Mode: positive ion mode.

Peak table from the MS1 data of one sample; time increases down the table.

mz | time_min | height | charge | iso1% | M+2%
302.114 | 2.45 | 2.3e1 | - | - | -
153.957 | 2.45 | 9.1e0 | - | - | -
291.079 | 2.47 | 2.3e1 | - | - | -
156.966 | 2.47 | 2.1e1 | - | - | -
792.807 | 2.47 | 1.3e1 | - | - | -
161.968 | 2.47 | 1.0e1 | - | - | -
147.952 | 2.48 | 2.0e1 | - | - | -
154.967 | 2.50 | 4.2e1 | - | - | -
320.016 | 2.50 | 2.0e1 | - | - | -
100.961 | 2.50 | 1.5e1 | - | - | -
379.847 | 2.50 | 1.0e1 | - | - | -
124.957 | 2.52 | 1.3e1 | - | - | -
341.810 | 2.52 | 7.8e0 | - | - | -
241.881 | 2.53 | 8.1e0 | - | - | -
100.077 | 2.57 | 1.6e1 | - | - | -
137.063 | 2.57 | 1.3e1 | - | - | -
298.855 | 2.57 | 9.7e0 | - | - | -
480.067 | 2.58 | 2.8e1 | - | - | -
144.966 | 2.58 | 1.3e1 | - | - | -
142.992 | 2.60 | 5.6e1 | - | - | -
536.953 | 2.60 | 1.9e1 | - | - | -
108.962 | 2.62 | 2.1e1 | - | - | -
179.065 | 2.62 | 1.5e1 | - | - | -
298.085 | 2.62 | 1.3e1 | - | - | -
281.050 | 2.64 | 2.2e1 | - | - | -
112.076 | 2.64 | 2.0e1 | - | - | -
155.004 | 2.64 | 1.7e1 | - | - | -
236.946 | 2.64 | 1.0e1 | - | - | -
128.951 | 2.65 | 2.2e1 | - | - | -
145.053 | 2.65 | 1.8e1 | - | - | -
140.070 | 2.65 | 1.4e1 | - | - | -
434.036 | 2.65 | 1.3e1 | - | - | -
165.980 | 2.65 | 1.3e1 | - | - | -
148.060 | 2.65 | 7.1e0 | - | - | -
410.061 | 2.67 | 3.9e1 | - | - | -
145.047 | 2.67 | 1.2e1 | - | - | -
415.119 | 2.69 | 3.4e1 | - | - | -
319.136 | 2.69 | 1.8e1 | - | - | -
127.041 | 2.69 | 1.5e1 | - | - | -
108.516 | 2.69 | 9.1e0 | - | - | -
159.966 | 2.70 | 1.7e1 | - | - | -
304.849 | 2.72 | 1.0e1 | - | - | -
153.128 | 2.72 | 6.2e0 | - | - | -
156.970 | 2.74 | 1.4e1 | - | - | -
133.975 | 2.75 | 3.3e1 | - | - | -
182.962 | 2.75 | 2.5e1 | - | - | -
231.973 | 2.75 | 1.7e1 | - | - | -
176.969 | 2.75 | 1.7e1 | - | - | -
158.001 | 2.75 | 1.4e1 | - | - | -
147.046 | 2.77 | 4.4e1 | - | - | -
147.954 | 2.77 | 1.7e1 | - | - | -
144.960 | 2.77 | 1.2e1 | - | - | -
185.984 | 2.79 | 2.5e1 | - | - | -
236.939 | 2.79 | 1.2e1 | - | - | -
110.976 | 2.79 | 1.2e1 | - | - | -
101.507 | 2.81 | 3.1e1 | - | - | -
308.087 | 2.81 | 2.4e1 | - | - | -
119.959 | 2.81 | 1.5e1 | - | - | -
126.971 | 2.81 | 1.1e1 | - | - | -
379.844 | 2.81 | 1.1e1 | - | - | -
112.075 | 2.81 | 8.3e0 | - | - | -
128.954 | 2.82 | 3.0e1 | - | - | -
297.083 | 2.82 | 2.9e1 | - | - | -
114.965 | 2.84 | 2.7e1 | - | - | -
380.837 | 2.84 | 1.4e1 | - | - | -
458.057 | 2.86 | 4.2e1 | - | - | -
472.196 | 2.86 | 3.7e1 | - | - | -
170.099 | 2.86 | 2.6e1 | - | - | -
188.982 | 2.86 | 8.6e0 | - | - | -
102.505 | 2.86 | 7.1e0 | - | - | -
382.842 | 2.87 | 1.5e1 | - | - | -
145.052 | 2.89 | 2.1e1 | - | - | -
161.970 | 2.89 | 1.4e1 | - | - | -
313.905 | 2.89 | 1.2e1 | - | - | -
101.094 | 2.89 | 1.1e1 | - | - | -
108.519 | 2.89 | 7.1e0 | - | - | -
137.060 | 2.92 | 4.1e1 | - | - | -
127.038 | 2.92 | 1.9e1 | - | - | -
298.857 | 2.92 | 9.1e0 | - | - | -
223.062 | 2.94 | 2.4e1 | - | - | -
135.966 | 2.94 | 1.5e1 | - | - | -
149.932 | 2.94 | 1.0e1 | - | - | -
140.992 | 2.96 | 5.3e1 | - | - | -
178.993 | 2.96 | 2.0e1 | - | - | -
153.960 | 2.96 | 1.3e1 | - | - | -
155.970 | 2.98 | 1.5e1 | - | - | -
159.969 | 2.99 | 3.4e1 | - | - | -
179.071 | 2.99 | 1.5e1 | - | - | -
149.023 | 2.99 | 7.1e0 | - | - | -
297.082 | 3.01 | 3.1e1 | - | - | -
108.962 | 3.01 | 1.5e1 | - | - | -
189.930 | 3.01 | 7.1e0 | - | - | -
384.844 | 3.03 | 1.8e1 | - | - | -
211.433 | 3.03 | 6.1e0 | - | - | -
298.094 | 3.04 | 5.1e1 | - | - | -
137.064 | 3.04 | 8.1e0 | - | - | -
128.951 | 3.06 | 2.7e1 | - | - | -
147.950 | 3.06 | 2.3e1 | - | - | -
628.297 | 3.06 | 1.9e1 | - | - | -
155.001 | 3.08 | 2.0e1 | - | - | -
